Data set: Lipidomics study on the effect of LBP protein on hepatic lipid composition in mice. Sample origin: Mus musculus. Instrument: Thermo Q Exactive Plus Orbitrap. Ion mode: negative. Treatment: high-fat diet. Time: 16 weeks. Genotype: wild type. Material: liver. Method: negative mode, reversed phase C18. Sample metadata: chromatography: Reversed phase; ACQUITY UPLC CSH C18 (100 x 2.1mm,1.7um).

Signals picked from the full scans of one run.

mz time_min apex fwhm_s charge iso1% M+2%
376.0990 0.93 1.1e6 6 - - -
307.9124 0.93 1.0e6 5 - - -
254.9795 0.93 9.2e5 6 - - -
702.1046 0.93 8.7e5 6 - - -
465.0993 0.93 8.7e5 5 - - -
222.0680 0.93 7.8e5 11 - - -
425.1262 0.93 7.8e5 9 - - -
279.0367 0.94 6.7e7 6 1 9 33
549.1634 0.94 2.8e7 10 1 20 8
514.2806 0.94 2.3e7 7 1 29 4
226.9944 0.94 1.8e7 4 - - -
283.0662 0.94 8.4e6 8 - - -
503.1581 0.94 6.2e6 10 1 21 -
228.9914 0.94 5.3e6 4 - - -
303.0477 0.94 4.8e6 6 - - -
392.0854 0.94 1.8e6 6 - - -
343.8889 0.94 1.7e6 5 - - -
275.0519 0.94 1.7e6 6 - - -
540.0523 0.94 1.3e6 9 - - -
305.0448 0.94 1.3e6 5 - - -
609.1857 0.94 1.3e6 8 - - -
429.1229 0.94 1.3e6 11 - - -
629.0905 0.94 1.1e6 7 - - -
383.1165 0.94 1.0e6 12 - - -
247.0570 0.94 1.0e6 6 - - -
512.2647 0.94 7.3e5 4 - - -
343.1110 0.94 7.0e5 11 - - -
445.0700 0.94 6.7e5 11 - - -
215.0307 0.96 1.3e8 7 1 7 36
267.0714 0.96 5.6e7 7 1 13 -
243.0602 0.96 2.1e7 9 1 9 -
256.0572 0.96 1.1e7 7 - - -
271.0019 0.96 4.3e6 9 - - -
258.0543 0.96 4.0e6 7 - - -
404.1015 0.96 3.4e6 4 - - -
617.1513 0.96 1.6e6 10 - - -
242.0779 0.96 1.4e6 11 - - -
286.0579 0.96 1.3e6 9 - - -
217.0464 0.96 1.2e6 6 - - -
247.0383 0.96 8.7e5 5 - - -
347.0725 0.96 5.8e5 5 - - -
368.0742 0.98 1.7e7 6 1 11 -
286.9758 0.98 3.0e6 8 - - -
218.1013 0.98 2.8e6 8 - - -
269.0413 0.98 2.3e6 5 - - -
308.0962 0.98 2.1e6 5 - - -
550.0814 0.98 1.8e6 6 - - -
345.0946 0.98 1.7e6 4 - - -
263.0752 0.98 1.1e6 10 - - -
335.0585 0.98 1.1e6 6 - - -
461.0436 0.98 9.2e5 9 - - -
683.2206 0.98 8.3e5 10 - - -
207.9667 0.98 8.2e5 8 - - -
493.1390 0.98 8.0e5 6 - - -
268.0681 0.98 6.9e5 7 - - -
209.0647 0.98 5.0e5 9 - - -
387.1116 1.00 2.6e7 11 1 16 3
367.1023 1.00 1.9e7 5 - - -
341.1063 1.00 1.8e7 11 1 12 -
304.0684 1.00 8.7e6 5 - - -
498.2859 1.00 5.3e6 9 1 23 -
221.0647 1.00 5.2e6 11 - - -
298.1120 1.00 4.8e6 5 - - -
455.0986 1.00 4.4e6 10 1 18 -
366.1062 1.00 4.3e6 5 - - -
450.1253 1.00 3.2e6 4 - - -
289.0655 1.00 2.8e6 6 - - -
288.0736 1.00 2.4e6 5 - - -
277.0714 1.00 2.3e6 9 - - -
487.1743 1.00 2.0e6 4 - - -
256.0443 1.00 1.6e6 6 - - -
633.1251 1.00 1.6e6 12 - - -
214.0466 1.00 1.4e6 7 - - -
325.1226 1.00 1.1e6 6 - - -
281.0856 1.00 1.1e6 12 - - -
351.0322 1.00 9.2e5 8 - - -
539.0594 1.00 7.0e5 7 - - -
333.0915 1.02 7.5e6 6 - - -
310.1121 1.02 5.3e6 7 - - -
471.0724 1.02 4.4e6 12 1 21 -
263.0388 1.02 1.9e6 7 1 12 -
211.0803 1.02 1.8e6 10 - - -
328.1049 1.02 1.8e6 5 - - -
225.0595 1.02 1.5e6 10 - - -
302.0987 1.02 1.1e6 15 - - -
307.0818 1.02 1.0e6 5 - - -
284.0966 1.02 9.5e5 5 - - -
425.0674 1.02 8.5e5 6 - - -
289.0520 1.02 6.7e5 6 - - -
269.0858 1.04 9.8e7 9 1 10 2
431.1374 1.04 2.5e7 7 1 15 3
236.0190 1.04 2.5e6 7 - - -
251.9929 1.04 1.0e6 10 - - -
283.1012 1.04 1.0e6 6 - - -
242.1742 1.04 7.6e5 9 - - -
219.0126 1.04 5.1e5 6 - - -
213.0473 1.04 3.3e5 16 - - -
515.0984 1.06 8.8e5 14 - - -
499.1245 1.06 6.3e5 8 - - -
257.0736 1.06 5.9e5 16 - - -
230.0626 1.08 7.2e5 13 - - -
201.0361 1.10 7.0e6 14 1 10 -
453.2828 1.10 3.1e5 11 - - -
492.8543 1.10 3.0e5 16 - - -
280.9062 1.13 3.2e5 20 - - -
364.8669 1.13 3.2e5 16 - - -
217.0100 1.15 2.2e6 17 1 7 7
464.2733 1.15 3.9e5 9 1 31 -
324.9322 1.15 3.0e5 16 - - -
408.8933 1.19 3.5e5 16 - - -
309.1685 1.22 5.9e5 12 1 23 -
293.1737 1.24 9.2e5 12 1 18 -
265.1460 1.24 8.3e5 12 1 13 7
377.0828 1.35 2.8e6 5 1 9 32
386.1275 1.35 2.8e6 5 - - -
215.0305 1.35 2.5e6 5 - - -
466.1203 1.35 1.1e6 5 - - -
340.1221 1.35 1.1e6 5 - - -
430.1534 1.35 1.1e6 5 - - -
217.0278 1.35 8.0e5 5 - - -
539.1344 1.35 3.2e5 5 - - -
619.2851 1.39 4.8e6 12 1 32 7
544.2644 1.48 1.2e6 17 1 28 6
562.3117 1.51 3.2e5 12 1 29 -
218.9803 1.53 7.6e5 44 - - -
612.3270 1.55 4.9e6 11 1 35 7
507.2693 1.55 4.0e5 13 1 34 -
680.3135 1.57 3.5e5 11 1 36 -
524.2746 1.62 4.1e6 12 1 31 5
592.2625 1.62 2.9e5 12 1 40 -
588.3270 1.64 7.7e6 12 1 33 7
656.3143 1.64 5.6e5 12 1 30 -
672.2880 1.64 2.9e5 11 1 29 -
648.2885 1.66 2.9e5 13 1 48 -
564.3270 1.68 1.2e7 12 1 29 6
538.3113 1.68 1.0e6 13 1 32 5
632.3144 1.68 7.6e5 15 1 30 -
500.2748 1.71 1.0e7 11 1 28 6
571.2853 1.71 1.8e6 11 1 28 8
362.2345 1.71 5.5e5 9 1 19 -
450.2594 1.71 4.0e5 11 1 31 -
504.3060 1.71 3.2e5 12 - - -
339.1973 1.71 3.1e5 12 1 25 17
608.3533 1.71 2.8e5 13 1 33 -
568.2627 1.73 8.2e5 13 1 32 -
509.2848 1.75 9.5e5 11 1 28 6
476.2749 1.77 1.9e6 14 1 28 5
597.3012 1.77 7.6e5 12 1 30 6
483.2695 1.77 7.3e5 11 1 24 -
388.2500 1.77 4.4e5 11 1 24 -
590.3433 1.80 1.1e6 12 1 31 9
265.1460 1.98 1.5e6 5 1 13 -
316.7367 1.98 9.9e5 24 - - -
514.2807 1.98 5.1e5 5 - - -
224.8016 2.00 1.6e6 7 - - -
226.7992 2.00 1.1e6 14 - - -
231.9297 2.00 5.7e5 28 - - -
318.7349 2.00 4.5e5 23 - - -
201.0361 2.04 7.4e5 14 - - -
540.3269 2.07 4.1e7 11 1 29 6
1035.6573 2.07 5.5e5 10 1 49 27
624.2880 2.07 5.0e5 12 1 29 -
692.2749 2.07 3.2e5 12 1 42 -
806.2588 2.07 2.9e5 11 1 34 -
608.3147 2.09 4.3e6 12 1 28 5
676.3013 2.09 1.3e6 12 1 31 8
480.3063 2.09 1.2e6 11 1 33 -
530.2984 2.09 7.5e5 11 1 22 26
584.3538 2.09 7.2e5 11 1 29 -
738.2715 2.09 5.7e5 12 1 28 -
598.2851 2.09 3.6e5 12 1 30 36
670.2849 2.11 8.0e5 12 1 35 7
744.2884 2.11 4.3e5 14 1 29 -
592.2894 2.11 4.2e5 11 1 35 -
566.3427 2.13 6.2e6 18 1 30 7
295.2256 2.13 2.8e5 22 1 22 -
520.2621 2.16 1.1e6 12 1 22 -
452.2752 2.18 9.4e6 12 1 22 4
634.3299 2.18 6.6e5 16 1 30 -
599.3167 2.29 1.9e7 11 1 31 7
478.2906 2.29 5.2e6 12 1 27 3
667.3038 2.29 1.3e6 12 1 32 9
735.2911 2.29 4.6e5 12 1 31 -
546.2779 2.31 6.7e5 13 1 31 -
729.2741 2.31 3.7e5 12 1 28 -
664.4157 2.36 4.0e5 11 1 46 -
524.2958 2.38 7.0e5 19 1 31 5
554.3429 2.43 3.7e5 14 1 29 -
694.4262 2.65 6.0e5 15 1 40 9
508.3373 2.90 3.8e5 12 1 29 -
230.9539 2.90 3.1e5 215 - - -
568.3584 2.93 1.5e7 12 1 31 7
636.3458 2.93 2.2e6 12 1 32 7
698.3157 2.93 4.4e5 11 1 44 -
772.3198 2.93 4.1e5 12 1 29 -
704.3327 2.95 8.9e5 12 1 35 9
256.9531 2.95 7.1e5 195 - - -
766.3029 2.95 3.6e5 12 1 46 -
480.3062 3.08 1.2e7 11 1 26 4
548.2935 3.10 1.9e6 12 1 26 5
